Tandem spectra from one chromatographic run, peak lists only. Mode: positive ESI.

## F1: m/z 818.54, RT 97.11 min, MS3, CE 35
320.078   3, 365.418   6, 375.364   3
391.396   20, 463.356   51, 562.618   3
592.458   7, 634.433   10, 657.059   3
657.865   3, 675.630   3, 702.538   3
703.619   5, 720.693   7, 730.583   10
746.742   100, 774.604   8, 800.612   6

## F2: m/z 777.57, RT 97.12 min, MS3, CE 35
337.214   12, 365.231   4, 391.410   25
414.225   3, 419.334   2, 463.461   100
551.549   4

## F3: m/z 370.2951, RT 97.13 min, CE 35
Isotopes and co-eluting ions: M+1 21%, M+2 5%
105.958   12, 227.173   4, 247.165   12
265.253   18, 283.166   11, 286.300   2
324.356   12, 352.336   100, 353.276   8

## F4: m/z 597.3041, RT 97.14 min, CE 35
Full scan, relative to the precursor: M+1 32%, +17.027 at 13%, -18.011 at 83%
264.735   12, 296.967   6, 335.122   9
342.216   19, 351.355   10, 480.434   6
483.785   8, 487.252   9, 494.446   15
498.670   28, 511.058   17, 523.329   8
541.143   10, 555.294   39, 560.411   12
561.423   46, 565.375   11, 579.112   100

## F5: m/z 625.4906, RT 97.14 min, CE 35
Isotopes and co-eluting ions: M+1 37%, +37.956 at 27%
373.263   2, 398.375   5, 426.284   47
440.268   3, 454.256   100, 483.459   10
484.389   6, 607.570   2

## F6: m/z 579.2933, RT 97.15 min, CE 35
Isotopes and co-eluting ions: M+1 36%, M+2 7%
245.202   4, 299.012   2, 317.167   13
335.094   7, 337.365   49, 397.322   3
425.184   4, 532.706   2, 543.116   2
560.638   21, 561.384   100

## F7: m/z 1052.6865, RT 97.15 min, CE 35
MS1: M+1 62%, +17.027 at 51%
441.158   14, 483.227   16, 570.426   18
596.335   32, 683.487   47, 693.607   9
695.398   9, 701.414   65, 711.487   8
725.696   12, 792.381   11, 810.548   14
838.478   13, 923.649   22, 937.729   14
953.506   10, 1016.848   10, 1034.617   100

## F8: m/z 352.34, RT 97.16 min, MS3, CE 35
135.148   4, 141.958   9, 149.391   2
151.085   10, 166.151   5, 194.039   2
247.168   5, 261.369   3, 265.422   20
268.413   12, 276.737   3, 278.494   5
296.482   4, 306.439   100, 307.371   6
324.403   77, 334.497   21, 335.536   4

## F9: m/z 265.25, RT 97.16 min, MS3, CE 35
109.185   9, 120.816   18, 125.076   5
135.195   10, 165.348   8, 247.349   100

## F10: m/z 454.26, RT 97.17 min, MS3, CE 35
355.324   9, 426.274   100

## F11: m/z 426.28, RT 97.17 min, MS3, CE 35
327.304   9, 329.341   2, 355.343   20
398.335   100

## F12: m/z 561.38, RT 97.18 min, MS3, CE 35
245.247   6, 263.152   4, 299.060   4
319.586   5, 337.337   100, 441.556   2
532.282   4, 543.506   8

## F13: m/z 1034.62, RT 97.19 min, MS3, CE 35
294.498   50, 352.335   19, 437.587   19
439.584   44, 455.485   51, 457.353   25
458.807   26, 475.669   16, 637.420   24
790.583   42, 795.787   44, 868.295   29
887.644   24, 903.636   100, 921.767   20
935.779   34, 936.545   24, 1016.240   26

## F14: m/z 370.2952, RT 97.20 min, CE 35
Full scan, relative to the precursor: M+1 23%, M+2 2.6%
105.851   13, 227.117   3, 247.154   11
265.280   18, 283.133   6, 352.303   100
353.297   12

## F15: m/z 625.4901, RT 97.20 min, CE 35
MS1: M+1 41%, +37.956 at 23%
398.282   4, 426.309   54, 440.325   4
454.270   100, 483.456   8, 484.548   4
607.382   3

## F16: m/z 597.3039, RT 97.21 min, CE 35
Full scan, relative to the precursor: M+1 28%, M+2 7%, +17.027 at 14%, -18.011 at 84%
262.234   6, 277.209   5, 313.020   9
337.291   54, 341.221   11, 354.354   12
448.366   10, 464.428   5, 498.546   5
499.571   8, 523.310   10, 529.408   6
561.267   46, 566.792   4, 578.743   44
579.365   100, 580.295   9, 588.605   4

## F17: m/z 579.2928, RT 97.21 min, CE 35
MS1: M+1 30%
270.703   2, 317.086   7, 327.218   2
335.199   6, 337.277   40, 342.327   2
419.482   2, 449.269   2, 529.613   2
560.745   29, 561.426   100

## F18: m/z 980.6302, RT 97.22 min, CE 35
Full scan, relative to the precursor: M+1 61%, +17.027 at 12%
441.304   13, 512.415   9, 554.280   15
625.559   11, 643.383   100, 653.538   11
671.467   34, 681.270   11, 752.448   12
803.391   7, 821.396   18, 831.473   7
849.451   36, 881.551   8, 944.458   7
952.642   8, 961.966   7, 962.624   86

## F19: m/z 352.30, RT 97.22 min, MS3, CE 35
141.883   8, 151.120   3, 239.959   3
243.169   4, 247.135   7, 254.193   5
263.456   4, 265.298   14, 277.562   5
278.449   9, 289.486   3, 294.526   4
306.345   100, 316.369   6, 322.389   3
324.444   59, 334.344   21, 335.388   24

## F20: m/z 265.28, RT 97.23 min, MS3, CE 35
81.019   7, 109.286   2, 121.088   8
123.046   8, 125.083   11, 135.081   4
136.927   8, 149.194   19, 162.823   12
191.091   5, 247.265   100

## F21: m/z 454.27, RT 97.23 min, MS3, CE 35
355.297   6, 426.395   100

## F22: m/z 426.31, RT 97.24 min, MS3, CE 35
285.965   3, 327.298   3, 355.480   17
398.283   100

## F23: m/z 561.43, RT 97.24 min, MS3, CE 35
263.396   2, 299.209   6, 337.380   100
543.455   5

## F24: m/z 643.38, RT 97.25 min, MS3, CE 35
227.144   14, 229.156   9, 298.466   9
326.218   10, 327.869   13, 395.267   24
399.307   13, 413.059   11, 417.405   10
423.317   22, 441.276   100, 458.641   14
464.832   12, 508.241   18, 509.054   9
530.365   8, 554.162   37, 625.628   19

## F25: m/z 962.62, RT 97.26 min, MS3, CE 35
512.071   20, 535.268   35, 546.230   42
625.494   100, 639.270   21, 645.737   30
653.480   48, 680.681   26, 734.556   63
760.510   40, 776.351   32, 786.710   25
821.227   33, 831.132   61, 831.777   69
846.163   27, 849.202   64, 944.441   61

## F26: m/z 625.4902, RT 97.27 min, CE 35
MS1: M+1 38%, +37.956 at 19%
398.313   9, 426.219   66, 440.127   3
454.276   100, 483.419   3, 484.443   6
607.393   2

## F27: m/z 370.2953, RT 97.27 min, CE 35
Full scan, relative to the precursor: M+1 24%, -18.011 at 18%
105.975   14, 227.002   2, 247.287   11
265.280   20, 283.190   7, 339.172   4
352.337   100, 353.362   4

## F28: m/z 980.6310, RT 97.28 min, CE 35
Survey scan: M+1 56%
441.216   11, 512.353   8, 536.299   11
540.216   9, 582.274   7, 625.526   7
643.477   100, 645.391   10, 653.176   17
657.382   6, 671.582   44, 681.501   6
752.534   7, 821.417   21, 849.482   26
909.575   6, 952.642   8, 962.628   88

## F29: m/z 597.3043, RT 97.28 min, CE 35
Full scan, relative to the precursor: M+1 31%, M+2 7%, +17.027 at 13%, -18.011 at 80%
265.292   11, 337.365   59, 355.375   12
395.383   22, 425.964   14, 435.522   15
438.188   11, 457.042   18, 477.385   17
482.548   19, 505.238   17, 505.847   21
539.835   12, 545.402   16, 549.195   19
561.358   51, 578.736   100, 579.479   65

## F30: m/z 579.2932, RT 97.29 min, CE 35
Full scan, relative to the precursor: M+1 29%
245.267   3, 317.087   13, 335.204   7
337.325   45, 397.411   2, 542.387   2
560.517   20, 561.429   100

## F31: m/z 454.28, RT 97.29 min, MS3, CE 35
355.341   7, 426.253   100

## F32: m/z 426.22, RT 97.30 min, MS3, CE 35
327.346   8, 355.281   11, 398.229   100

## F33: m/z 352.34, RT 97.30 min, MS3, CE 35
108.993   5, 110.993   4, 121.727   3
177.014   2, 183.823   2, 224.262   5
240.422   5, 250.525   10, 265.334   15
289.338   8, 296.513   3, 306.453   100
324.394   29, 334.370   18, 335.411   24

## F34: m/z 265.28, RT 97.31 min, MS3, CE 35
97.065   11, 135.248   13, 149.123   22
153.210   8, 195.132   10, 247.228   100

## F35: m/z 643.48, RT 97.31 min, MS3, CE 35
227.424   34, 281.086   22, 283.522   14
300.183   21, 318.235   20, 327.863   26
394.966   24, 413.379   14, 417.132   63
441.049   100, 441.652   36, 454.852   14
493.941   18, 508.018   23, 509.498   16
536.194   40, 554.417   66, 625.592   34

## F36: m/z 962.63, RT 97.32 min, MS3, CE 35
427.047   14, 526.119   20, 625.392   56
633.148   16, 645.755   15, 653.439   100
663.562   34, 732.504   24, 733.262   24
734.978   19, 775.143   22, 803.420   61
831.353   20, 845.525   15, 849.521   14
863.734   24, 873.544   19, 944.741   60

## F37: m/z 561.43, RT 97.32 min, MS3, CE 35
245.111   4, 299.184   3, 319.436   5
337.347   100, 543.429   3

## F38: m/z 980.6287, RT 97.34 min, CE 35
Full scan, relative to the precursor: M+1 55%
441.261   18, 508.180   7, 536.261   9
540.397   13, 554.308   17, 625.397   10
635.401   9, 643.385   100, 653.450   26
671.510   81, 752.441   14, 803.285   7
821.406   21, 849.338   36, 881.530   19
944.499   9, 952.661   9, 962.615   88

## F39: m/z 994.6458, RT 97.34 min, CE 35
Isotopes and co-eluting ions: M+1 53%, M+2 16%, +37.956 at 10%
427.338   8, 441.248   13, 536.253   10
540.465   5, 554.226   22, 635.402   8
653.434   17, 667.409   13, 671.498   100
685.443   81, 750.342   11, 766.548   14
835.439   17, 863.575   23, 881.513   23
958.679   6, 975.848   7, 976.582   85

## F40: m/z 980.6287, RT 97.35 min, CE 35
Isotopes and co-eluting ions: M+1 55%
441.288   16, 536.364   12, 540.285   12
554.245   17, 625.410   13, 643.429   96
644.481   32, 653.432   26, 671.409   81
672.411   28, 821.412   32, 822.328   11
849.382   29, 850.464   13, 881.491   16
882.528   12, 962.516   100, 963.613   60

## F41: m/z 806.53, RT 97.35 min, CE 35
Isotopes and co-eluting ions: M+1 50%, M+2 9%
595.552   100, 788.414   3

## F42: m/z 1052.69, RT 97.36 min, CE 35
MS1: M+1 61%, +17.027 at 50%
483.150   17, 570.293   16, 596.206   30
612.484   11, 683.651   30, 693.369   15
695.380   11, 701.483   50, 792.358   12
810.300   30, 838.557   17, 893.649   20
921.404   35, 923.807   17, 937.503   15
939.548   11, 998.988   11, 1034.559   100

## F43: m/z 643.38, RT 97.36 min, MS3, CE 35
227.120   17, 281.171   8, 296.007   7
318.076   14, 326.218   10, 369.558   8
395.186   8, 417.315   13, 423.179   18
441.309   100, 455.173   22, 466.131   7
494.322   14, 508.124   22, 526.444   13
536.272   18, 554.407   41, 625.393   24

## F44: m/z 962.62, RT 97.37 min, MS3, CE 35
409.259   17, 427.376   15, 508.479   28
546.233   25, 617.229   29, 625.449   84
635.561   15, 645.448   15, 653.445   100
732.450   15, 733.454   21, 734.334   65
803.466   32, 817.746   19, 831.387   48
849.661   17, 891.826   16, 944.638   95

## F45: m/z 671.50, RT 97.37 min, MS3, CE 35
266.907   42, 296.029   21, 299.599   15
309.940   14, 326.002   24, 328.286   34
356.523   20, 381.214   26, 409.121   27
427.281   100, 441.188   64, 455.271   18
459.242   18, 494.224   38, 522.475   46
535.994   17, 540.398   67, 653.736   58

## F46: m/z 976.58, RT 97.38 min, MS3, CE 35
304.768   20, 409.143   45, 437.086   36
540.721   38, 617.366   65, 653.566   56
667.425   85, 732.633   20, 747.508   84
748.580   76, 766.650   23, 800.436   24
817.534   100, 845.785   40, 861.035   29
863.538   68, 948.435   70, 957.670   47

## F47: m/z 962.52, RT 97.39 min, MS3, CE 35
564.120   24, 574.506   31, 617.351   34
620.508   29, 625.565   45, 637.285   20
645.363   26, 653.552   100, 718.396   33
732.502   53, 734.637   41, 760.677   46
803.549   56, 831.290   50, 845.369   32
849.659   33, 863.502   39, 944.513   99

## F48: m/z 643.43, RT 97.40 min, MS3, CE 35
199.064   8, 203.341   6, 227.121   11
300.099   6, 395.102   11, 399.455   15
423.165   23, 441.358   100, 455.284   15
481.606   6, 494.373   16, 508.383   11
509.371   9, 526.332   9, 536.340   35
554.272   43, 607.244   12, 625.373   34

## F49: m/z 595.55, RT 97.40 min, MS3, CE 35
171.134   6, 172.669   12, 187.176   31
193.287   25, 195.062   16, 221.099   9
243.308   35, 252.816   13, 257.124   16
261.287   33, 271.278   13, 275.213   21
303.045   7, 317.387   100, 319.888   7
503.345   41, 539.820   9, 546.427   6

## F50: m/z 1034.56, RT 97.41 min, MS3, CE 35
400.837   12, 403.483   18, 469.698   12
534.422   57, 576.593   32, 578.120   41
665.443   24, 691.613   21, 707.706   40
728.845   13, 775.637   39, 808.809   56
820.639   44, 921.791   100, 1016.655   37

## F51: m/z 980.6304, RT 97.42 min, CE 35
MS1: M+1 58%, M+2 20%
441.233   23, 536.465   6, 540.520   8
554.204   13, 625.470   5, 643.372   40
653.391   31, 671.422   100, 750.346   10
752.509   13, 804.086   5, 821.501   15
849.444   17, 865.672   7, 881.506   20
909.387   6, 944.671   6, 962.620   83

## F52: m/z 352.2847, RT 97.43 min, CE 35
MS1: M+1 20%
123.025   3, 146.943   3, 161.115   3
163.184   4, 165.083   2, 175.138   4
179.107   4, 189.213   2, 214.170   2
242.179   2, 245.196   60, 254.042   4
256.194   5, 263.199   100, 268.224   6
282.289   3, 306.275   51, 334.218   37

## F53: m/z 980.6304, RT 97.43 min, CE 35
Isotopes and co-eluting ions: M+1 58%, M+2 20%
423.205   7, 441.319   15, 540.316   9
554.313   17, 635.387   8, 643.415   36
644.487   13, 653.358   24, 654.362   9
671.455   100, 672.490   27, 750.383   8
752.557   9, 821.383   16, 849.582   17
881.480   21, 962.576   68, 963.660   28

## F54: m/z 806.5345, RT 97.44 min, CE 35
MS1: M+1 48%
595.478   100

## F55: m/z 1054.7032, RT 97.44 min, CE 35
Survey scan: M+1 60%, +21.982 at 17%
458.540   62, 524.395   22, 554.150   38
572.241   33, 582.238   27, 584.440   23
596.553   20, 642.646   34, 683.601   23
701.802   47, 703.307   22, 792.677   59
826.776   33, 842.588   46, 895.615   100
982.542   21, 1035.665   45, 1036.683   46

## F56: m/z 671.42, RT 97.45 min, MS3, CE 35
227.160   16, 296.182   8, 326.153   9
327.981   12, 346.074   15, 395.121   21
395.806   8, 423.218   23, 441.365   100
455.190   21, 508.165   21, 522.455   9
526.475   15, 536.399   22, 554.353   91
635.179   7, 635.800   7, 653.528   38

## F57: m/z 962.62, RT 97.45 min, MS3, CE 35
328.148   8, 554.455   9, 603.289   14
617.215   30, 625.584   15, 645.487   9
653.408   100, 732.338   33, 733.687   8
734.712   15, 766.343   9, 803.513   22
831.528   28, 845.735   20, 849.254   10
863.408   27, 916.582   18, 944.668   38

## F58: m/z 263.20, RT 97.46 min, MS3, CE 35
90.796   3, 94.957   3, 109.063   2
120.866   4, 132.999   4, 147.079   9
150.596   3, 161.097   5, 165.054   7
167.006   6, 175.065   6, 181.311   2
189.232   8, 203.045   4, 205.041   3
219.088   5, 245.269   100

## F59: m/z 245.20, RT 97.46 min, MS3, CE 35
85.101   7, 92.947   3, 109.163   5
118.920   23, 120.785   7, 123.203   3
132.995   25, 134.996   24, 137.128   5
147.162   57, 148.883   48, 150.979   15
161.095   68, 163.086   41, 175.198   100
189.247   63, 203.220   13, 217.133   21

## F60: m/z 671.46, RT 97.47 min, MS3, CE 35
328.156   15, 340.450   9, 342.038   10
346.235   13, 395.524   11, 423.241   20
441.258   100, 445.165   13, 455.286   19
507.968   9, 509.315   8, 521.923   17
526.603   17, 536.301   18, 554.321   60
558.615   6, 572.357   16, 653.472   41

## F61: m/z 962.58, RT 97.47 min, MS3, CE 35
423.212   22, 495.428   22, 536.158   59
554.621   18, 617.394   31, 625.646   34
635.554   34, 639.330   19, 653.303   100
732.451   40, 734.470   48, 803.487   51
831.189   69, 845.318   35, 847.485   20
849.714   28, 934.861   59, 944.393   92

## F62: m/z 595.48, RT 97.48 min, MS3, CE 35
203.129   15, 208.979   15, 222.407   6
233.408   17, 261.340   100, 317.226   63
395.504   10, 397.613   31, 469.185   8
521.439   18, 539.451   20

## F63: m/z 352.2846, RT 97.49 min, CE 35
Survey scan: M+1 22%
121.088   3, 147.035   4, 161.022   3
163.058   3, 175.044   2, 179.113   4
200.110   4, 214.070   4, 217.127   3
242.095   7, 245.280   82, 256.154   4
263.203   100, 268.188   12, 270.071   2
306.278   68, 310.294   3, 334.188   53

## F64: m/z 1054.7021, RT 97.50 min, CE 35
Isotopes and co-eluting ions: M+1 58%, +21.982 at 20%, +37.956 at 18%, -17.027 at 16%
441.273   21, 465.334   37, 470.405   62
565.962   58, 571.323   59, 600.533   32
679.529   22, 686.310   28, 703.019   74
703.643   43, 713.311   33, 790.657   34
810.328   31, 878.413   25, 923.445   60
925.779   31, 937.801   62, 1036.431   100

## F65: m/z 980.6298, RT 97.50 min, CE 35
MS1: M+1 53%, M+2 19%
441.271   15, 536.222   10, 554.284   18
635.389   8, 643.364   21, 653.387   26
654.400   10, 671.404   100, 672.456   42
752.512   9, 821.392   10, 822.458   9
849.355   17, 850.511   9, 881.495   14
882.596   11, 962.575   49, 963.608   34

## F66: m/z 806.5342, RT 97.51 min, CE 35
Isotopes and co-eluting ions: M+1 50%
595.464   100

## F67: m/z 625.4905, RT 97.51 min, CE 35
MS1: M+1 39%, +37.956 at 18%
374.321   2, 398.321   7, 399.312   9
413.213   7, 426.237   93, 427.350   75
440.253   45, 441.275   32, 454.269   100
455.298   91, 484.349   4, 485.468   5
511.567   2, 608.518   5

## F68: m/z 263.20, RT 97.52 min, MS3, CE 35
97.107   4, 108.945   3, 119.101   4
121.030   4, 135.031   7, 146.963   3
149.042   7, 151.050   14, 161.059   9
163.187   7, 165.042   11, 175.073   10
177.094   3, 179.226   3, 181.108   3
189.224   7, 205.227   7, 245.333   100

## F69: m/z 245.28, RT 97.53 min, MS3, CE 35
94.976   12, 109.164   2, 119.024   12
120.988   11, 133.053   27, 135.059   9
147.100   37, 149.110   33, 161.023   41
163.189   21, 164.979   2, 173.458   2
175.181   100, 189.141   37, 203.202   25
217.141   18

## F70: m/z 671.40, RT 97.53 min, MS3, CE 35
199.245   8, 227.064   7, 280.941   9
328.135   8, 341.992   24, 345.989   13
395.339   36, 423.207   33, 441.349   100
455.365   16, 494.469   7, 508.374   26
526.388   15, 536.081   13, 554.328   86
608.518   19, 635.243   10, 653.569   24

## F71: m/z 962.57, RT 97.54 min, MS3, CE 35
326.390   9, 441.310   10, 518.136   19
617.311   19, 625.659   17, 635.385   24
653.470   100, 732.684   19, 733.892   11
803.407   27, 821.671   14, 831.426   36
845.455   17, 863.049   15, 875.487   8
916.848   18, 934.591   10, 944.476   37

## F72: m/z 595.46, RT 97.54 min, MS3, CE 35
173.190   23, 174.995   24, 177.001   14
185.284   25, 187.110   37, 194.946   13
197.262   13, 199.063   18, 211.251   19
235.178   13, 239.377   21, 261.122   100
263.052   21, 289.179   12, 317.334   88
335.427   21, 486.121   17, 504.068   16

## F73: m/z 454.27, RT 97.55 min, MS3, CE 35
118.127   3, 306.548   8, 355.285   6
426.260   100

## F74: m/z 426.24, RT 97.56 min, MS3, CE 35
355.446   20, 398.294   100

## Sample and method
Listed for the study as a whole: food metagenome, blank sample
Mass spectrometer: LTQ-FT (Thermo Fisher Scientific)
Sample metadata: organism: food metagenome; food: Natto
Study: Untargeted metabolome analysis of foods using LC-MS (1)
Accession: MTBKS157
